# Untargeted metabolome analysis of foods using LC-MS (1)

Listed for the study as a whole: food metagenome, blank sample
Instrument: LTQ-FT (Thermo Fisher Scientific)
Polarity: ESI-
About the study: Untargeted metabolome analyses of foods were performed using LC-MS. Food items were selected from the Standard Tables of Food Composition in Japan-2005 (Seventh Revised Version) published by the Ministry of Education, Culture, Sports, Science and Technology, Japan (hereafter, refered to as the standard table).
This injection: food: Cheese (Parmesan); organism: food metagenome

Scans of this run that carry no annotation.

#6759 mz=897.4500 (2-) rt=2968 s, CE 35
m/z | 878.917 | 881.648 | 872.536 | 879.701 | 865.727 | 873.199 | 863.863 | 688.374 | 789.442 | 864.723 | 1377.771 | 839.170 | 855.237 | 866.758
Abund | 100 | 61 | 47 | 46 | 35 | 34 | 28 | 22 | 15 | 14 | 13 | 12 | 12 | 12

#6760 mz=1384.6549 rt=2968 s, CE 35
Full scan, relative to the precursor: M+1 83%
m/z | 1354.614 | 1366.616 | 966.575 | 1035.519
Abund | 100 | 29 | 3 | 3

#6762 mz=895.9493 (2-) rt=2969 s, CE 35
m/z | 878.597 | 872.208 | 881.264 | 865.162 | 863.572 | 688.209 | 789.107 | 1376.743 | 482.422 | 838.773 | 723.109 | 874.999 | 869.458 | 1291.554
Abund | 100 | 50 | 41 | 28 | 25 | 23 | 18 | 13 | 12 | 10 | 9 | 9 | 7 | 7

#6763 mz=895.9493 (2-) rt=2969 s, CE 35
m/z | 878.706 | 881.310 | 872.015 | 872.838 | 865.291 | 863.426 | 789.263 | 688.203 | 879.556 | 482.374 | 838.774 | 1291.615 | 864.133 | 870.389
Abund | 100 | 55 | 36 | 36 | 26 | 21 | 20 | 20 | 15 | 13 | 12 | 11 | 10 | 8

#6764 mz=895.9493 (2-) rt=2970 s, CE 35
m/z | 879.188 | 878.456 | 872.751 | 881.697 | 865.302 | 688.247 | 872.001 | 880.989 | 863.367 | 789.273 | 864.225 | 482.365 | 866.053 | 875.300
Abund | 100 | 72 | 62 | 50 | 46 | 33 | 32 | 30 | 28 | 27 | 20 | 16 | 13 | 13

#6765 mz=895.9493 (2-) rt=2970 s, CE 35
m/z | 879.179 | 872.784 | 881.736 | 865.760 | 863.883 | 688.360 | 870.237 | 789.612 | 839.311 | 880.076 | 482.382 | 866.790 | 1292.611 | 887.672
Abund | 100 | 54 | 49 | 28 | 20 | 17 | 15 | 13 | 11 | 10 | 10 | 9 | 9 | 8

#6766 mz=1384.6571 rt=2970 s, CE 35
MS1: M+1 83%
m/z | 1354.602 | 1366.604 | 966.552 | 1035.580
Abund | 100 | 26 | 3 | 2

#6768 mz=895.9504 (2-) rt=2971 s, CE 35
m/z | 878.984 | 872.739 | 879.664 | 881.545 | 865.710 | 863.883 | 882.204 | 688.445 | 789.585 | 870.256 | 864.700 | 873.669 | 482.395 | 1377.720
Abund | 100 | 71 | 58 | 40 | 37 | 31 | 28 | 23 | 21 | 16 | 13 | 13 | 13 | 12

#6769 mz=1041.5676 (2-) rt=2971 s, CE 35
m/z | 1019.594 | 997.655
Abund | 100 | 56

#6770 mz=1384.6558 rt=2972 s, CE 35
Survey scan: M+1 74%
m/z | 1354.572 | 1366.588 | 966.536 | 1035.606 | 1062.516
Abund | 100 | 27 | 3 | 3 | 2

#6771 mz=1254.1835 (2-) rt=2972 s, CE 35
m/z | 1921.457 | 1231.978 | 1235.626 | 1022.840 | 1210.770 | 1080.116 | 638.680 | 1237.101 | 1192.515 | 473.153 | 1008.924 | 1057.645 | 602.695 | 1104.250
Abund | 100 | 51 | 23 | 16 | 14 | 11 | 7 | 7 | 6 | 6 | 6 | 5 | 5 | 4

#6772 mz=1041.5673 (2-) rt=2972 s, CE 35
m/z | 1019.356 | 997.758 | 674.154 | 1980.635 | 1996.928 | 954.272 | 912.793 | 1963.582 | 1952.483 | 1993.510 | 1906.038 | 510.180 | 1797.051 | 934.329
Abund | 100 | 95 | 23 | 15 | 14 | 10 | 10 | 10 | 10 | 7 | 7 | 4 | 3 | 3

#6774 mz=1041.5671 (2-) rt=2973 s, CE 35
m/z | 1019.600 | 997.596 | 998.204
Abund | 100 | 52 | 4

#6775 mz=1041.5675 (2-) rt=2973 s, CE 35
m/z | 1019.536 | 1973.891 | 997.667 | 642.589 | 911.509 | 1023.354 | 1512.766 | 998.854 | 1960.218 | 1778.856 | 863.360 | 1902.467 | 1996.385 | 996.674
Abund | 100 | 90 | 74 | 40 | 40 | 34 | 33 | 30 | 28 | 27 | 27 | 21 | 21 | 16

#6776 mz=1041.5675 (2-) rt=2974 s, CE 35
m/z | 1019.912 | 998.006 | 1020.628
Abund | 100 | 57 | 3

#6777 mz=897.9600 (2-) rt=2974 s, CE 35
m/z | 879.738 | 882.307 | 873.695 | 866.381 | 872.971 | 864.348 | 865.215 | 688.791 | 789.926 | 880.642 | 1378.707 | 689.645 | 875.957 | 839.789
Abund | 100 | 42 | 36 | 32 | 23 | 15 | 14 | 12 | 12 | 9 | 8 | 8 | 8 | 8

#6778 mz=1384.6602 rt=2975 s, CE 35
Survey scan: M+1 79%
m/z | 1354.617 | 1355.645 | 1366.610 | 1367.681 | 1035.632 | 966.586 | 967.635
Abund | 100 | 84 | 29 | 22 | 3 | 3 | 2

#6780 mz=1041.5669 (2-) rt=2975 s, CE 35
m/z | 1019.607 | 997.675
Abund | 100 | 55

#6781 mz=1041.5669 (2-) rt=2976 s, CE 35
m/z | 1019.606 | 997.698
Abund | 100 | 56

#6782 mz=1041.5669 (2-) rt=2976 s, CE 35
m/z | 1019.983 | 998.054 | 1020.699
Abund | 100 | 51 | 4

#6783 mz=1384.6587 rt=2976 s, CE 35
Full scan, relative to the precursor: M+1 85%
m/z | 1354.668 | 1355.618 | 1366.610 | 1367.633 | 966.521
Abund | 100 | 60 | 31 | 17 | 3

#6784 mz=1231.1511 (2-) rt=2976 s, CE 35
m/z | 1213.864 | 1989.962 | 930.770 | 994.728 | 559.360 | 1991.027 | 1213.140 | 1201.387 | 1861.886 | 1003.817 | 921.889 | 1884.864 | 1867.934 | 1866.860
Abund | 100 | 61 | 56 | 53 | 41 | 39 | 29 | 27 | 23 | 21 | 21 | 17 | 17 | 16

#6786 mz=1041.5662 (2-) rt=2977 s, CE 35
m/z | 1019.948 | 998.017 | 1020.634 | 998.642
Abund | 100 | 59 | 4 | 2

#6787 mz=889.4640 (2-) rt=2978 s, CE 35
m/z | 867.744
Abund | 100

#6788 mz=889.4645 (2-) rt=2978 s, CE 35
m/z | 867.454
Abund | 100

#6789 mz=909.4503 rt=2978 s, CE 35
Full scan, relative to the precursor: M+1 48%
m/z | 652.484 | 436.341 | 489.358 | 780.491 | 803.571 | 891.440 | 736.455 | 838.427 | 599.471 | 307.199 | 759.550 | 847.413 | 273.173 | 326.299
Abund | 100 | 84 | 78 | 52 | 25 | 19 | 17 | 13 | 11 | 10 | 10 | 10 | 10 | 10

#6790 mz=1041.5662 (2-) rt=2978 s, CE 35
m/z | 1020.395 | 998.477
Abund | 100 | 50

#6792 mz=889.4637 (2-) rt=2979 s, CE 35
m/z | 867.502
Abund | 100

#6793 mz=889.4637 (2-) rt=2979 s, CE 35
m/z | 867.768
Abund | 100

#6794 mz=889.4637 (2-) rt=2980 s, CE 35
m/z | 868.172 | 867.500
Abund | 100 | 63

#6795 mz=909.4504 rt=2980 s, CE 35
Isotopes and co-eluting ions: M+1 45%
m/z | 652.431 | 436.349 | 489.426 | 780.375 | 803.529 | 838.484 | 891.470 | 599.346 | 847.422 | 736.418 | 653.328 | 630.438 | 718.446 | 307.261
Abund | 100 | 65 | 58 | 43 | 26 | 13 | 12 | 11 | 11 | 10 | 9 | 9 | 7 | 6

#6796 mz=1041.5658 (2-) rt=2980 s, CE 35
m/z | 1020.476 | 998.577 | 1021.114
Abund | 100 | 48 | 5

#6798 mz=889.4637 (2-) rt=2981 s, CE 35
m/z | 867.687
Abund | 100

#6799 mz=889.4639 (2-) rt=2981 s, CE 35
m/z | 867.531
Abund | 100

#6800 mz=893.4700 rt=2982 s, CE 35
m/z | 686.447 | 849.478 | 687.047 | 875.831 | 678.110 | 850.613 | 872.273 | 790.512 | 773.454 | 807.845 | 695.674 | 752.542 | 808.514 | 687.693
Abund | 100 | 74 | 58 | 39 | 31 | 30 | 28 | 23 | 17 | 14 | 13 | 13 | 13 | 11

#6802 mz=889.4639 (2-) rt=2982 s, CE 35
m/z | 867.876
Abund | 100

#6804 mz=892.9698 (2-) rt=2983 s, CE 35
m/z | 686.641 | 918.557 | 849.489 | 919.561 | 850.491 | 875.672 | 872.296 | 808.213 | 677.865 | 773.543 | 790.505 | 936.548 | 876.509 | 695.574
Abund | 100 | 54 | 53 | 25 | 22 | 18 | 17 | 15 | 14 | 13 | 12 | 10 | 10 | 9

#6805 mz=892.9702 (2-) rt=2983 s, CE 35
m/z | 686.599 | 918.532 | 849.544 | 872.273 | 790.502 | 677.992 | 919.537 | 869.919 | 850.486 | 936.581 | 875.399 | 995.514 | 807.917 | 773.471
Abund | 100 | 61 | 57 | 24 | 23 | 22 | 21 | 15 | 15 | 13 | 12 | 12 | 11 | 11

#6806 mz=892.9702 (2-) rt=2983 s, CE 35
m/z | 686.743 | 918.528 | 849.483 | 919.508 | 850.535 | 876.301 | 687.585 | 790.318 | 872.725 | 936.561 | 875.433 | 995.530 | 807.969 | 871.991
Abund | 100 | 51 | 50 | 33 | 24 | 17 | 16 | 16 | 14 | 13 | 10 | 9 | 9 | 9

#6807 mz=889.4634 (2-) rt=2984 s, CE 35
m/z | 867.878
Abund | 100

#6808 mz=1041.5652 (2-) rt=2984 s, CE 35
m/z | 1020.473 | 998.520
Abund | 100 | 51

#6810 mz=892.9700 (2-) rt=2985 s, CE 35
m/z | 686.651 | 918.559 | 849.484 | 919.595 | 850.475 | 876.163 | 678.045 | 872.191 | 808.101 | 790.494 | 695.628 | 687.543 | 773.486 | 936.546
Abund | 100 | 53 | 41 | 19 | 18 | 17 | 16 | 15 | 12 | 11 | 11 | 11 | 10 | 10

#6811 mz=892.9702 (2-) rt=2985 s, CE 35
m/z | 686.640 | 918.538 | 849.449 | 678.149 | 919.540 | 790.437 | 876.082 | 936.550 | 773.471 | 872.053 | 995.602 | 870.005 | 875.339 | 808.023
Abund | 100 | 50 | 43 | 21 | 17 | 16 | 14 | 13 | 11 | 10 | 10 | 10 | 10 | 9

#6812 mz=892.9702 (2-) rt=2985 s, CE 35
m/z | 686.547 | 687.191 | 849.513 | 918.544 | 919.564 | 850.524 | 875.777 | 872.289 | 790.462 | 678.186 | 995.537 | 773.557 | 936.503 | 695.627
Abund | 100 | 75 | 72 | 69 | 40 | 31 | 27 | 26 | 22 | 21 | 17 | 15 | 14 | 12

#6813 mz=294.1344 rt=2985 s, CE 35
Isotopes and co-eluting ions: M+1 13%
m/z | 232.144 | 250.142 | 162.976 | 130.105 | 142.016 | 276.235 | 180.060 | 188.165 | 118.970 | 158.100
Abund | 100 | 40 | 20 | 19 | 15 | 7 | 6 | 5 | 3 | 2

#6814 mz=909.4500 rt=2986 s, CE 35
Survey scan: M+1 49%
m/z | 652.411 | 489.368 | 436.317 | 780.486 | 803.448 | 847.510 | 307.171 | 736.457 | 838.514 | 718.468 | 599.369 | 891.489 | 630.481 | 273.295
Abund | 100 | 69 | 65 | 43 | 20 | 13 | 13 | 12 | 12 | 12 | 12 | 12 | 11 | 10

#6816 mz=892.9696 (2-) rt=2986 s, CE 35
m/z | 686.677 | 918.544 | 849.435 | 919.533 | 850.577 | 687.571 | 875.544 | 790.560 | 872.325 | 808.203 | 876.356 | 695.643 | 677.885 | 936.509
Abund | 100 | 46 | 41 | 28 | 23 | 17 | 15 | 15 | 15 | 15 | 13 | 12 | 12 | 10

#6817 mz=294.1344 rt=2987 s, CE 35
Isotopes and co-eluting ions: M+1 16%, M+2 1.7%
m/z | 232.119 | 250.170 | 163.049 | 129.976 | 141.973 | 276.116 | 180.105 | 188.125 | 119.038 | 158.108
Abund | 100 | 48 | 21 | 19 | 16 | 7 | 7 | 6 | 5 | 2

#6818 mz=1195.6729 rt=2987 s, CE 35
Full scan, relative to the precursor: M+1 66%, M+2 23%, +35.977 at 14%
m/z | 1151.649
Abund | 100

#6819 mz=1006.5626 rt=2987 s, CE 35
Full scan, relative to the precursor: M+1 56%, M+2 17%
m/z | 730.568 | 630.559 | 354.305 | 520.448 | 503.417 | 793.483 | 988.722 | 485.371 | 502.576 | 629.958 | 612.508 | 517.290 | 336.352 | 989.535
Abund | 100 | 70 | 27 | 12 | 12 | 9 | 6 | 6 | 5 | 4 | 4 | 4 | 4 | 3

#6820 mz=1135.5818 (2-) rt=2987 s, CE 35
m/z | 1113.828
Abund | 100

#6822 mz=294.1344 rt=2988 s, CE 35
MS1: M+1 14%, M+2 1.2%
m/z | 232.212 | 250.173 | 163.022 | 130.033 | 142.085 | 188.179 | 180.063 | 276.230 | 118.915 | 158.082
Abund | 100 | 40 | 20 | 18 | 17 | 8 | 7 | 6 | 3 | 2

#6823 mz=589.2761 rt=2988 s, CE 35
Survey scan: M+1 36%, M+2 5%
m/z | 294.127 | 232.211
Abund | 100 | 2

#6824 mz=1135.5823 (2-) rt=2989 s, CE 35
m/z | 1113.831
Abund | 100

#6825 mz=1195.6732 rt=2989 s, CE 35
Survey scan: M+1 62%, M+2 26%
m/z | 1151.664
Abund | 100

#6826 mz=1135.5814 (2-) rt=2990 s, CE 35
m/z | 1113.649
Abund | 100

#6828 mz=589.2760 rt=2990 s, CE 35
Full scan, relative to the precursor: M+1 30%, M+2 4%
m/z | 294.161 | 232.197
Abund | 100 | 3

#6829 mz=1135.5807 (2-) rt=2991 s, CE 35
m/z | 1113.816
Abund | 100

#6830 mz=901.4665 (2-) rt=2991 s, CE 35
m/z | 779.094 | 715.121 | 788.117 | 706.439 | 770.177 | 666.582 | 836.907 | 1412.749 | 1558.747 | 1559.785 | 828.222 | 870.658 | 1413.679 | 883.826
Abund | 100 | 87 | 22 | 16 | 14 | 12 | 11 | 10 | 10 | 7 | 6 | 6 | 5 | 5

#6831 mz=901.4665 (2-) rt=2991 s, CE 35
m/z | 715.179 | 779.165 | 706.361 | 770.269 | 787.997 | 836.870 | 788.703 | 1412.756 | 1558.707 | 666.528 | 837.638 | 1413.816 | 1559.744 | 707.102
Abund | 100 | 98 | 21 | 14 | 13 | 12 | 11 | 9 | 9 | 9 | 8 | 7 | 7 | 7

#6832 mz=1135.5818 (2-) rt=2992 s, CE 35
m/z | 1113.606 | 1114.214 | 1048.061 | 1112.613 | 1936.953 | 1090.805 | 733.906 | 825.598 | 1387.877
Abund | 100 | 30 | 5 | 4 | 3 | 2 | 2 | 2 | 2

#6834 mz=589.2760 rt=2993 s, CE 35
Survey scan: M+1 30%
m/z | 294.168 | 232.250
Abund | 100 | 3

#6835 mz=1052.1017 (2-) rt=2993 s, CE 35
m/z | 889.275 | 1031.511 | 880.347 | 1043.766 | 1569.878 | 793.763 | 1664.832 | 784.880 | 439.397 | 1570.863 | 849.213 | 832.408 | 1032.257 | 683.451
Abund | 100 | 89 | 48 | 35 | 32 | 28 | 27 | 26 | 23 | 22 | 20 | 18 | 18 | 14

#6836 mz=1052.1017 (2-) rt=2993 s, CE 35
m/z | 1031.413 | 889.206 | 793.694 | 880.325 | 1569.855 | 1664.838 | 784.759 | 1321.801 | 849.357 | 683.538 | 439.372 | 1570.799 | 1458.820 | 1043.604
Abund | 100 | 72 | 41 | 35 | 27 | 22 | 19 | 18 | 18 | 18 | 18 | 17 | 17 | 16

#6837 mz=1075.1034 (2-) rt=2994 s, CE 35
m/z | 947.002 | 909.600 | 756.571 | 690.319 | 921.692 | 702.861 | 958.782 | 1058.670 | 1989.740 | 1980.952 | 607.459 | 707.758 | 334.294 | 1982.573
Abund | 100 | 86 | 84 | 73 | 67 | 64 | 47 | 38 | 37 | 37 | 33 | 26 | 26 | 24

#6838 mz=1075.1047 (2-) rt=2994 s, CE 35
m/z | 889.101 | 1916.193 | 1031.308 | 909.389 | 1026.954 | 701.256 | 1572.672 | 941.589 | 1911.469 | 1936.709 | 743.002 | 920.856 | 1980.608 | 1937.944
Abund | 100 | 92 | 64 | 60 | 55 | 53 | 49 | 38 | 35 | 34 | 32 | 31 | 28 | 25

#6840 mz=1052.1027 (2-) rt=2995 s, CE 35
m/z | 1031.412 | 1938.179 | 889.294 | 1043.808 | 793.748 | 880.229 | 784.800 | 1569.795 | 1032.207 | 439.407 | 1570.872 | 766.898 | 683.497 | 1664.757
Abund | 100 | 96 | 87 | 37 | 36 | 35 | 28 | 23 | 23 | 21 | 21 | 21 | 21 | 17

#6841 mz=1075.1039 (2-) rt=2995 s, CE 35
m/z | 1929.495 | 1958.007 | 1959.480 | 827.397 | 1057.822 | 945.773 | 958.998 | 1355.966 | 702.646 | 1999.332 | 1968.749 | 1846.187 | 1985.363 | 1983.192
Abund | 100 | 50 | 32 | 17 | 15 | 14 | 13 | 10 | 9 | 9 | 7 | 6 | 5 | 5

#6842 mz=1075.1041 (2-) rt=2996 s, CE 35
m/z | 1991.196 | 1032.855 | 1057.370 | 636.657 | 1439.588 | 1053.782 | 958.313 | 671.373 | 1030.350 | 740.599 | 663.660 | 1808.290 | 1945.894 | 339.998
Abund | 100 | 52 | 51 | 30 | 25 | 23 | 21 | 18 | 16 | 14 | 14 | 14 | 11 | 10

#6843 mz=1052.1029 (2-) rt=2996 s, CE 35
m/z | 889.281 | 1031.065 | 1031.756 | 793.709 | 784.743 | 1569.913 | 439.435 | 1664.791 | 880.766 | 880.120 | 985.430 | 767.113 | 683.493 | 849.238
Abund | 100 | 56 | 38 | 36 | 31 | 30 | 24 | 23 | 23 | 21 | 20 | 20 | 18 | 18

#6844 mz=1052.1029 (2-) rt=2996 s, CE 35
m/z | 1031.895 | 889.755 | 889.033 | 1031.116 | 793.791 | 880.338 | 1043.595 | 784.843 | 767.158 | 1044.421 | 1569.884 | 881.168 | 1664.783 | 849.226
Abund | 100 | 85 | 75 | 58 | 53 | 40 | 38 | 38 | 34 | 34 | 32 | 32 | 32 | 30

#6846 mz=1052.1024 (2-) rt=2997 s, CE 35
m/z | 889.272 | 1031.451 | 793.730 | 1569.901 | 880.794 | 1043.802 | 439.412 | 784.884 | 1664.792 | 1570.965 | 1321.934 | 683.486 | 880.066 | 849.207
Abund | 100 | 91 | 50 | 28 | 27 | 27 | 27 | 22 | 20 | 19 | 18 | 17 | 17 | 17

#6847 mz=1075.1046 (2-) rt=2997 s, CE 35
m/z | 1990.407 | 1876.828 | 946.503 | 617.267 | 439.203 | 1987.435 | 1886.210 | 740.310 | 563.446 | 1979.468 | 1971.565 | 1960.888 | 1974.469 | 687.745
Abund | 100 | 93 | 90 | 86 | 73 | 65 | 42 | 39 | 36 | 36 | 34 | 33 | 30 | 27

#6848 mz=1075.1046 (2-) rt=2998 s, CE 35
m/z | 1925.791 | 1056.403 | 731.439 | 1058.675 | 814.628 | 550.782 | 747.589 | 767.232 | 439.393 | 874.495 | 879.932 | 1953.812 | 1057.239 | 1044.677
Abund | 100 | 15 | 9 | 9 | 8 | 8 | 5 | 5 | 5 | 4 | 4 | 3 | 3 | 3

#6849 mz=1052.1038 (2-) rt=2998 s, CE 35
m/z | 1031.386 | 889.277 | 880.351 | 1569.844 | 1664.840 | 793.521 | 1321.663 | 683.559 | 1043.793 | 439.439 | 766.915 | 868.221 | 832.245 | 784.811
Abund | 100 | 96 | 32 | 30 | 28 | 28 | 25 | 25 | 24 | 22 | 20 | 17 | 16 | 15

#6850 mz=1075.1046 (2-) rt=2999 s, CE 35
m/z | 1961.928 | 1033.776 | 1057.639 | 517.633 | 1031.531 | 740.792 | 1984.300 | 575.271 | 875.772 | 499.144 | 1794.127 | 587.744 | 969.049 | 683.554
Abund | 100 | 26 | 15 | 15 | 15 | 13 | 11 | 9 | 8 | 7 | 7 | 6 | 6 | 6

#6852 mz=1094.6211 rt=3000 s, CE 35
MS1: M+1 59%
m/z | 1050.644
Abund | 100

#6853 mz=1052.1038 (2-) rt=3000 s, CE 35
m/z | 889.286 | 1031.822 | 1043.937 | 1031.081 | 794.174 | 890.150 | 880.842 | 1570.923 | 785.271 | 793.543 | 1664.770 | 1665.853 | 1570.005 | 439.344
Abund | 100 | 90 | 51 | 34 | 29 | 26 | 25 | 24 | 21 | 21 | 20 | 20 | 20 | 20

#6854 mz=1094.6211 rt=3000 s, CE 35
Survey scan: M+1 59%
m/z | 1050.662 | 1051.638
Abund | 100 | 52

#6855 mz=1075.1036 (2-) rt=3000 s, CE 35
m/z | 1963.135 | 909.402 | 1045.458 | 948.965 | 1043.301 | 1952.814 | 366.266 | 1969.860 | 1717.051 | 683.436 | 1894.657 | 1046.878 | 963.661 | 682.474
Abund | 100 | 69 | 64 | 55 | 44 | 33 | 23 | 22 | 22 | 21 | 20 | 20 | 18 | 18

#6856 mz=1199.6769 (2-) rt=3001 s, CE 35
m/z | 1178.073 | 1964.915 | 1995.397 | 1181.147 | 1564.496 | 1098.752 | 886.632 | 1991.031 | 1299.958 | 1780.662 | 1045.748 | 1941.314 | 1985.907 | 1156.764
Abund | 100 | 92 | 92 | 90 | 83 | 79 | 47 | 43 | 41 | 31 | 24 | 24 | 22 | 20

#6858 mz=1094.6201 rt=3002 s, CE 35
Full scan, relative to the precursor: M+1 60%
m/z | 1050.621
Abund | 100

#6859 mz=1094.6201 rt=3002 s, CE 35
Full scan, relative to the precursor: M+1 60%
m/z | 1050.636 | 1051.626
Abund | 100 | 68

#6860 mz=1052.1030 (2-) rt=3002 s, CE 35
m/z | 889.316 | 1031.516 | 1043.911 | 1032.366 | 890.176 | 794.327 | 1570.944 | 849.320 | 881.035 | 880.378 | 439.447 | 1665.858 | 1569.799 | 784.911
Abund | 100 | 78 | 50 | 37 | 27 | 26 | 26 | 21 | 21 | 20 | 20 | 19 | 18 | 17

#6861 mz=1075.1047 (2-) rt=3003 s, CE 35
m/z | 973.126 | 683.663 | 988.540 | 579.674 | 957.772 | 719.537 | 1088.613 | 505.437 | 1994.432 | 828.588 | 765.526 | 440.481 | 958.722 | 1016.813
Abund | 100 | 87 | 64 | 62 | 50 | 50 | 46 | 43 | 39 | 38 | 37 | 35 | 35 | 28

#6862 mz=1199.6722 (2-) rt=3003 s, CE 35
m/z | 1177.574 | 1064.629 | 1182.267 | 1996.767 | 1108.512 | 1155.480 | 883.680 | 990.606 | 1047.843 | 1938.970 | 1181.664 | 1178.734 | 1871.064 | 1322.382
Abund | 100 | 77 | 67 | 64 | 63 | 50 | 45 | 43 | 39 | 31 | 28 | 26 | 23 | 22

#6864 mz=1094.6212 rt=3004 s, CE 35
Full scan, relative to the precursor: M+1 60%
m/z | 1050.585
Abund | 100

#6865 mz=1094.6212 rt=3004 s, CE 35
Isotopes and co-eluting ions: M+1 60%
m/z | 1050.674 | 1051.634
Abund | 100 | 78

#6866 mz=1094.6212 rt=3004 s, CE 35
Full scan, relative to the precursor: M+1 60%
m/z | 1051.634 | 1052.637
Abund | 100 | 51

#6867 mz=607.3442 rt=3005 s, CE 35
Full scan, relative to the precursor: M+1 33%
m/z | 439.366 | 281.153 | 263.112 | 395.416 | 264.154 | 394.224 | 399.402
Abund | 100 | 52 | 17 | 5 | 3 | 3 | 2

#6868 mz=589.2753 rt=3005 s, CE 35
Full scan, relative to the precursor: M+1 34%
m/z | 294.189 | 571.422
Abund | 100 | 5
